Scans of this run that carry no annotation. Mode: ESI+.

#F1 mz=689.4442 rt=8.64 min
mz <- c(589.347, 689.442)
intensity <- c(0.01, 1.00)

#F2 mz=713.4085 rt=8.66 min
mz <- c(79.073, 101.990, 201.112, 208.850, 215.128, 270.299, 493.349, 524.282, 693.699, 713.405)
intensity <- c(0.01, 0.01, 0.01, 0.01, 0.01, 0.01, 0.01, 0.01, 0.01, 1.00)

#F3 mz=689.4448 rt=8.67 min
mz <- c(375.196, 689.442)
intensity <- c(0.01, 1.00)

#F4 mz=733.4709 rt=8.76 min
mz <- c(435.220, 523.271, 733.468)
intensity <- c(0.01, 0.01, 1.00)

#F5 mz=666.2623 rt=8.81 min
mz <- c(104.106, 184.073, 323.257)
intensity <- c(0.36, 1.00, 0.12)

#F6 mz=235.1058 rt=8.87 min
mz <- c(111.053, 151.038, 152.042, 235.105)
intensity <- c(0.22, 0.52, 0.03, 1.00)

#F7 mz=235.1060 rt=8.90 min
mz <- c(111.053, 151.039, 235.106)
intensity <- c(0.18, 0.46, 1.00)

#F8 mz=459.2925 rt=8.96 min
mz <- c(287.146, 459.291)
intensity <- c(0.01, 1.00)

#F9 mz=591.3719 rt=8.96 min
mz <- c(184.073, 349.182, 553.331, 555.349, 591.369)
intensity <- c(0.01, 0.01, 0.01, 0.02, 1.00)

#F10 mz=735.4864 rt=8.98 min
mz <- c(451.406, 735.483)
intensity <- c(0.01, 1.00)

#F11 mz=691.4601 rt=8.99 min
mz <- c(690.446, 691.457, 691.559, 691.604)
intensity <- c(0.07, 1.00, 0.03, 0.03)

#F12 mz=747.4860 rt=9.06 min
mz <- c(419.219, 717.460, 747.484)
intensity <- c(0.01, 0.01, 1.00)

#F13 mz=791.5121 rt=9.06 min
mz <- c(463.245, 761.502, 791.509)
intensity <- c(0.01, 0.01, 1.00)

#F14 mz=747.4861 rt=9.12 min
mz <- c(419.222, 717.464, 747.483)
intensity <- c(0.01, 0.01, 1.00)

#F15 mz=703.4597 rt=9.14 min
mz <- c(669.419, 703.458)
intensity <- c(0.01, 1.00)

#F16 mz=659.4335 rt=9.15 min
mz <- c(625.393, 659.431)
intensity <- c(0.01, 1.00)

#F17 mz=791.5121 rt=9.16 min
mz <- c(463.251, 479.243, 757.470, 761.501, 791.510)
intensity <- c(0.01, 0.01, 0.01, 0.01, 1.00)

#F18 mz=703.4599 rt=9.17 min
mz <- c(391.191, 669.414, 703.460)
intensity <- c(0.01, 0.01, 1.00)

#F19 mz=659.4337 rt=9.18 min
mz <- c(347.167, 625.392, 659.432)
intensity <- c(0.01, 0.01, 1.00)

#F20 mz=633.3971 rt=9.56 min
mz <- c(103.103, 124.999, 165.178, 169.025, 194.169, 249.870, 338.100, 531.386, 595.090, 617.380)
intensity <- c(0.23, 0.64, 0.31, 0.53, 0.21, 0.24, 0.23, 0.23, 0.21, 1.00)

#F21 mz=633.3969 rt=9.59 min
mz <- c(124.970, 124.999, 178.021, 204.781, 263.012, 374.811, 374.855, 418.193, 531.382, 617.372)
intensity <- c(0.42, 0.59, 0.39, 0.39, 0.43, 0.39, 0.49, 0.42, 1.00, 0.60)

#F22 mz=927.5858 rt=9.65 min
mz <- c(927.582)
intensity <- c(1.00)

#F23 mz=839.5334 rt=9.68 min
mz <- c(839.530, 839.665, 839.729)
intensity <- c(1.00, 0.04, 0.04)

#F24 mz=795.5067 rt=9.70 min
mz <- c(795.504, 795.630, 795.686)
intensity <- c(1.00, 0.04, 0.03)

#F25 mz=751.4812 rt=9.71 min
mz <- c(751.478, 751.646)
intensity <- c(1.00, 0.03)

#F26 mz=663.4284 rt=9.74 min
mz <- c(663.426, 663.566)
intensity <- c(1.00, 0.03)

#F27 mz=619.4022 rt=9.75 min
mz <- c(619.399)
intensity <- c(1.00)

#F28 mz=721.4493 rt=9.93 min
mz <- c(135.039, 185.829, 353.040)
intensity <- c(1.00, 0.80, 0.84)

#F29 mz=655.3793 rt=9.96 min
mz <- c(323.085, 367.111, 411.137, 443.331, 455.163, 513.373, 531.385, 575.410, 637.365, 655.373)
intensity <- c(0.06, 0.08, 0.06, 0.04, 0.47, 0.11, 0.05, 0.79, 0.08, 1.00)

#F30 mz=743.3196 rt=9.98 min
mz <- c(367.111, 411.138, 455.166, 499.186, 531.381, 543.215, 575.405, 601.427, 663.462, 725.410)
intensity <- c(0.14, 0.13, 0.10, 0.08, 0.07, 0.46, 0.07, 0.19, 1.00, 0.16)

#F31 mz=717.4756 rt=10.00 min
mz <- c(687.443, 717.472)
intensity <- c(0.01, 1.00)

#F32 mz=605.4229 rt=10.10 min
mz <- c(604.410, 605.420)
intensity <- c(0.23, 1.00)

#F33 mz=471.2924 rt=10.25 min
mz <- c(71.085, 85.101, 89.059, 124.999, 133.085, 169.025, 275.088)
intensity <- c(0.55, 0.56, 1.00, 0.75, 0.76, 0.56, 0.71)

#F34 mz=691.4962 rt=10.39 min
mz <- c(137.151, 318.122, 386.461, 518.656, 589.999, 600.527, 600.842, 691.493)
intensity <- c(0.01, 0.01, 0.01, 0.01, 0.01, 0.01, 0.01, 1.00)

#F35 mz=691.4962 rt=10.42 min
mz <- c(133.085, 305.246, 306.249, 613.425, 691.494)
intensity <- c(0.01, 0.02, 0.01, 0.01, 1.00)

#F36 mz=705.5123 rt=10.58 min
mz <- c(705.509)
intensity <- c(1.00)

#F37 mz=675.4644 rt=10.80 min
mz <- c(675.498)
intensity <- c(1.00)

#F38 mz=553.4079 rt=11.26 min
mz <- c(553.405)
intensity <- c(1.00)

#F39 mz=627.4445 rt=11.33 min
mz <- c(627.442)
intensity <- c(1.00)

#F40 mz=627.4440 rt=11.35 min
mz <- c(427.262, 483.324, 627.441)
intensity <- c(0.01, 0.01, 1.00)

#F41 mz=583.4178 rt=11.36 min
mz <- c(583.416)
intensity <- c(1.00)

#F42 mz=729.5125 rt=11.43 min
mz <- c(529.333, 729.510)
intensity <- c(0.01, 1.00)

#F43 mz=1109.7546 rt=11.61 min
mz <- c(1109.748, 1109.950, 1110.050)
intensity <- c(1.00, 0.06, 0.04)

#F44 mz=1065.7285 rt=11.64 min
mz <- c(865.534, 1065.721)
intensity <- c(0.01, 1.00)

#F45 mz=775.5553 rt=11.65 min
mz <- c(463.249, 775.552)
intensity <- c(0.01, 1.00)

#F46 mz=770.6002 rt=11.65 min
mz <- c(80.933, 126.871, 139.918, 229.173, 257.218, 298.831, 331.901, 339.325, 353.074, 400.696)
intensity <- c(0.31, 0.29, 0.29, 0.28, 0.29, 0.30, 0.35, 1.00, 0.32, 0.32)

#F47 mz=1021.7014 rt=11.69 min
mz <- c(1021.698, 1021.880, 1021.962)
intensity <- c(1.00, 0.05, 0.04)

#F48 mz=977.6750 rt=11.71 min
mz <- c(977.671, 977.843, 977.921)
intensity <- c(1.00, 0.03, 0.04)

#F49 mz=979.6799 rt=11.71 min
mz <- c(977.671, 977.841, 979.677)
intensity <- c(1.00, 0.04, 0.65)

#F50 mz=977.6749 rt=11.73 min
mz <- c(63.892, 85.006, 89.976, 219.253, 423.047, 574.204, 767.958, 935.219, 977.670)
intensity <- c(0.03, 0.04, 0.05, 0.04, 0.03, 0.03, 0.03, 0.03, 1.00)

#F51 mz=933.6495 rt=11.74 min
mz <- c(933.645, 933.801, 933.879)
intensity <- c(1.00, 0.05, 0.04)

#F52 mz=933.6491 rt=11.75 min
mz <- c(933.646, 933.809, 933.879)
intensity <- c(1.00, 0.03, 0.03)

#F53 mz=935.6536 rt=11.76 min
mz <- c(933.645, 933.803, 935.651)
intensity <- c(1.00, 0.05, 0.67)

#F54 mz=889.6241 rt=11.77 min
mz <- c(889.620, 889.771, 889.837)
intensity <- c(1.00, 0.03, 0.03)

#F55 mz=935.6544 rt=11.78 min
mz <- c(659.351, 935.651)
intensity <- c(0.02, 1.00)

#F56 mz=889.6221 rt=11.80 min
mz <- c(889.619, 889.765, 889.836)
intensity <- c(1.00, 0.05, 0.04)

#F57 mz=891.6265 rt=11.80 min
mz <- c(889.620, 891.625)
intensity <- c(1.00, 0.85)

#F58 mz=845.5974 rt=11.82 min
mz <- c(845.593)
intensity <- c(1.00)

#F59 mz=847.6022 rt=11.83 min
mz <- c(845.593, 845.729, 847.599)
intensity <- c(1.00, 0.04, 0.76)

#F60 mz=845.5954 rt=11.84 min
mz <- c(845.593)
intensity <- c(1.00)

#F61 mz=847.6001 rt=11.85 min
mz <- c(845.592, 847.598)
intensity <- c(1.00, 0.81)

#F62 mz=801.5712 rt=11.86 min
mz <- c(801.567, 801.693, 801.753)
intensity <- c(1.00, 0.03, 0.03)

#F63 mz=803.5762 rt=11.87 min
mz <- c(801.567, 801.694, 803.572)
intensity <- c(1.00, 0.04, 0.89)

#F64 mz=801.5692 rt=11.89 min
mz <- c(801.566)
intensity <- c(1.00)

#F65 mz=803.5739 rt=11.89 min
mz <- c(801.566, 803.572)
intensity <- c(1.00, 0.93)

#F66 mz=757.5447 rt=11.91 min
mz <- c(557.365, 757.541)
intensity <- c(0.01, 1.00)

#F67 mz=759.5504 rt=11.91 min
mz <- c(757.540, 759.546)
intensity <- c(0.77, 1.00)

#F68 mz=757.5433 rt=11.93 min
mz <- c(557.365, 757.542)
intensity <- c(0.01, 1.00)

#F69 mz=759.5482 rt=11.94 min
mz <- c(757.540, 759.546)
intensity <- c(0.66, 1.00)

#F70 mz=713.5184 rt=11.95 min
mz <- c(713.515)
intensity <- c(1.00)

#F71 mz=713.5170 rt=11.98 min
mz <- c(713.515)
intensity <- c(1.00)

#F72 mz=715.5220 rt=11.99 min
mz <- c(713.515, 715.521)
intensity <- c(0.30, 1.00)

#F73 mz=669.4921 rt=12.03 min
mz <- c(669.489)
intensity <- c(1.00)

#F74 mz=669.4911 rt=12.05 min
mz <- c(669.489, 669.631)
intensity <- c(1.00, 0.03)

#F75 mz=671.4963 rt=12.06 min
mz <- c(670.492, 670.589, 670.634, 671.495, 671.637)
intensity <- c(0.94, 0.03, 0.03, 1.00, 0.03)

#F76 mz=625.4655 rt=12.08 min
mz <- c(425.286, 625.463)
intensity <- c(0.01, 1.00)

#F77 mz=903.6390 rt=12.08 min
mz <- c(76.913, 85.947, 159.961, 198.088, 232.260, 765.702, 850.828, 869.684, 875.947, 903.632)
intensity <- c(0.02, 0.03, 0.03, 0.02, 0.03, 0.03, 0.02, 0.03, 0.03, 1.00)

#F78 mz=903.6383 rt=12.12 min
mz <- c(309.280, 455.386, 499.849, 513.558, 598.354, 703.456, 704.459, 713.495, 763.339, 903.634)
intensity <- c(0.01, 0.01, 0.01, 0.01, 0.01, 0.02, 0.01, 0.01, 0.01, 1.00)

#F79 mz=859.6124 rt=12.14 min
mz <- c(659.429, 660.438, 859.608)
intensity <- c(0.02, 0.02, 1.00)

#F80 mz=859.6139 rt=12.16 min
mz <- c(659.434, 660.438, 859.608)
intensity <- c(0.02, 0.01, 1.00)

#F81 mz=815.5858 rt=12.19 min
mz <- c(615.405, 616.410, 815.582)
intensity <- c(0.04, 0.02, 1.00)

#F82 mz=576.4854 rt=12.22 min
mz <- c(227.200, 478.510)
intensity <- c(1.00, 0.04)

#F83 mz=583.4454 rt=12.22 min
mz <- c(582.443, 582.902, 583.446, 583.558, 583.905)
intensity <- c(0.02, 0.20, 1.00, 0.03, 0.05)

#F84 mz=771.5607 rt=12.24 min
mz <- c(156.140, 283.220, 382.041, 418.152, 426.180, 658.946, 695.015, 749.508, 750.210, 771.557)
intensity <- c(0.06, 0.06, 0.06, 0.06, 0.07, 0.07, 0.06, 0.06, 0.06, 1.00)

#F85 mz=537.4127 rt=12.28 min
mz <- c(537.411)
intensity <- c(1.00)

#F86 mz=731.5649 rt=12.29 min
mz <- c(730.539, 731.562, 731.671, 731.723)
intensity <- c(0.03, 1.00, 0.03, 0.03)

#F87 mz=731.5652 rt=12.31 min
mz <- c(729.538, 731.562)
intensity <- c(0.03, 1.00)

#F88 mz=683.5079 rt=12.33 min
mz <- c(483.328, 484.329, 683.504)
intensity <- c(0.03, 0.01, 1.00)

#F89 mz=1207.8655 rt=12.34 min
mz <- c(104.055, 111.995, 198.972, 270.708, 324.920, 347.236, 604.145, 669.509, 823.102, 908.580)
intensity <- c(0.60, 0.61, 0.65, 0.63, 0.67, 0.66, 0.63, 0.68, 0.96, 1.00)

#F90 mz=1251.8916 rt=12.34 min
mz <- c(218.802, 245.020, 450.274, 484.451, 509.960, 673.795, 937.703, 952.607, 953.614, 1035.756)
intensity <- c(0.38, 0.38, 0.41, 0.38, 0.38, 0.69, 0.42, 1.00, 0.44, 0.39)

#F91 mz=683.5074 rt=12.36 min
mz <- c(483.327, 683.505)
intensity <- c(0.01, 1.00)

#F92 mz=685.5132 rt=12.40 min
mz <- c(484.330, 485.336, 685.510)
intensity <- c(0.01, 0.01, 1.00)

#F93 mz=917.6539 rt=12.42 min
mz <- c(119.886, 216.877, 280.202, 368.425, 378.045, 648.843, 660.218, 664.125, 851.996, 917.648)
intensity <- c(0.03, 0.03, 0.02, 0.03, 0.02, 0.02, 0.04, 0.03, 0.03, 1.00)

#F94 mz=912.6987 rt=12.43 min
mz <- c(199.168, 227.200, 241.215, 255.231, 283.262)
intensity <- c(0.05, 1.00, 0.14, 0.97, 0.06)

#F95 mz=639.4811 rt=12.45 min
mz <- c(639.478)
intensity <- c(1.00)

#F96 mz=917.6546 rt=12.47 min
mz <- c(120.002, 227.201, 305.246, 309.278, 323.258, 555.465, 661.349, 717.469, 718.469, 917.649)
intensity <- c(0.01, 0.01, 0.01, 0.04, 0.01, 0.01, 0.01, 0.03, 0.02, 1.00)

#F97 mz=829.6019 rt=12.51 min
mz <- c(173.134, 315.262, 318.728, 381.194, 452.511, 486.400, 602.687, 801.549, 827.579, 829.598)
intensity <- c(0.02, 0.04, 0.02, 0.02, 0.02, 0.02, 0.02, 0.02, 0.09, 1.00)

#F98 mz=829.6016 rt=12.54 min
mz <- c(56.997, 78.974, 113.137, 146.976, 485.081, 662.957, 664.026, 729.994, 822.152, 829.599)
intensity <- c(0.07, 0.06, 0.06, 0.06, 0.06, 0.07, 0.07, 0.07, 0.07, 1.00)

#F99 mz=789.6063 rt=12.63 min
mz <- c(787.580, 789.605)
intensity <- c(0.02, 1.00)

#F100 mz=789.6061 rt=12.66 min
mz <- c(787.588, 789.603)
intensity <- c(0.01, 1.00)

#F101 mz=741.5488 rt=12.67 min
mz <- c(541.366, 741.545)
intensity <- c(0.01, 1.00)

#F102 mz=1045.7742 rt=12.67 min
mz <- c(96.032, 143.135, 351.147, 394.453, 498.403, 552.779, 745.505, 746.505, 747.504, 1045.768)
intensity <- c(0.04, 0.04, 0.05, 0.06, 0.04, 0.05, 0.50, 0.49, 0.16, 1.00)

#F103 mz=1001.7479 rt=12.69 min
mz <- c(194.005, 357.326, 463.412, 474.342, 701.474, 702.478, 703.483, 771.148, 901.904, 931.995)
intensity <- c(0.15, 0.13, 0.14, 0.13, 0.20, 0.97, 1.00, 0.13, 0.19, 0.14)

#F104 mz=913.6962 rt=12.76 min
mz <- c(387.152, 440.843, 447.108, 465.729, 473.398, 613.427, 614.430, 615.434, 655.849, 865.506)
intensity <- c(0.08, 0.08, 0.06, 0.06, 0.06, 0.48, 1.00, 0.58, 0.10, 0.10)

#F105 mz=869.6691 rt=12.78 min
mz <- c(569.400, 570.403, 571.406, 869.665)
intensity <- c(0.54, 0.32, 0.05, 1.00)

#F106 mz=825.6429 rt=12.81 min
mz <- c(525.374, 526.377, 527.379, 824.034)
intensity <- c(0.69, 1.00, 0.34, 0.06)

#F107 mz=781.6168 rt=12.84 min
mz <- c(481.348, 482.351, 483.354, 555.218, 781.614)
intensity <- c(1.00, 0.58, 0.10, 0.10, 0.65)

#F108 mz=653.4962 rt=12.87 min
mz <- c(425.286, 453.317, 653.494)
intensity <- c(0.01, 0.01, 1.00)

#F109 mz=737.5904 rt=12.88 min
mz <- c(437.322, 438.325, 737.588)
intensity <- c(1.00, 0.23, 0.54)

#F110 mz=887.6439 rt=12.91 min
mz <- c(76.950, 111.919, 113.872, 338.203, 660.435, 687.451, 688.462, 719.991, 760.723, 887.639)
intensity <- c(0.01, 0.01, 0.02, 0.02, 0.01, 0.03, 0.03, 0.02, 0.02, 1.00)

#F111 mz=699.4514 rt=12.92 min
mz <- c(59.963, 71.949, 151.066, 161.059, 245.862, 378.076, 469.309, 470.313, 491.503, 498.345)
intensity <- c(0.37, 0.39, 0.37, 0.35, 0.39, 0.45, 0.60, 1.00, 0.41, 0.79)

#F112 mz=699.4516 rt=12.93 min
mz <- c(57.078, 57.932, 95.922, 104.942, 279.295, 303.198, 425.103, 525.763, 654.514, 699.441)
intensity <- c(0.01, 0.02, 0.02, 0.02, 0.02, 0.02, 0.02, 0.02, 0.03, 1.00)

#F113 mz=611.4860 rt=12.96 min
mz <- c(115.086, 611.483)
intensity <- c(0.01, 1.00)

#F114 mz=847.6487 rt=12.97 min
mz <- c(846.064, 847.644)
intensity <- c(0.01, 1.00)

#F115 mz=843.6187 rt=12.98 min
mz <- c(59.979, 164.174, 571.481, 615.396, 616.402, 643.428, 644.431, 719.687, 822.741, 843.613)
intensity <- c(0.01, 0.01, 0.01, 0.02, 0.02, 0.03, 0.01, 0.01, 0.01, 1.00)

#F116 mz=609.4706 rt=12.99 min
mz <- c(609.468)
intensity <- c(1.00)

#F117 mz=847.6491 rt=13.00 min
mz <- c(846.622, 847.644, 847.781, 847.846)
intensity <- c(0.02, 1.00, 0.05, 0.03)

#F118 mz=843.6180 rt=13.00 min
mz <- c(138.024, 185.214, 589.280, 603.752, 615.401, 643.430, 700.124, 717.008, 783.174, 843.613)
intensity <- c(0.01, 0.01, 0.01, 0.01, 0.02, 0.02, 0.01, 0.01, 0.02, 1.00)

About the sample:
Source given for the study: environmental samples
MS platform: LTQ Orbitrap Elite
Preparation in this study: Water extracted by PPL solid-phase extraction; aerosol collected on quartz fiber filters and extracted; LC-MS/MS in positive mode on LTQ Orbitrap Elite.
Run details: site: Imperial Beach; extract: PPL solid-phase extraction; latitude and longitude as deposited: 32.58 N, 117.14 W; setting: pier ocean water; method: LC-MS/MS positive mode, LTQ Orbitrap Elite; material: seawater or river water
Title: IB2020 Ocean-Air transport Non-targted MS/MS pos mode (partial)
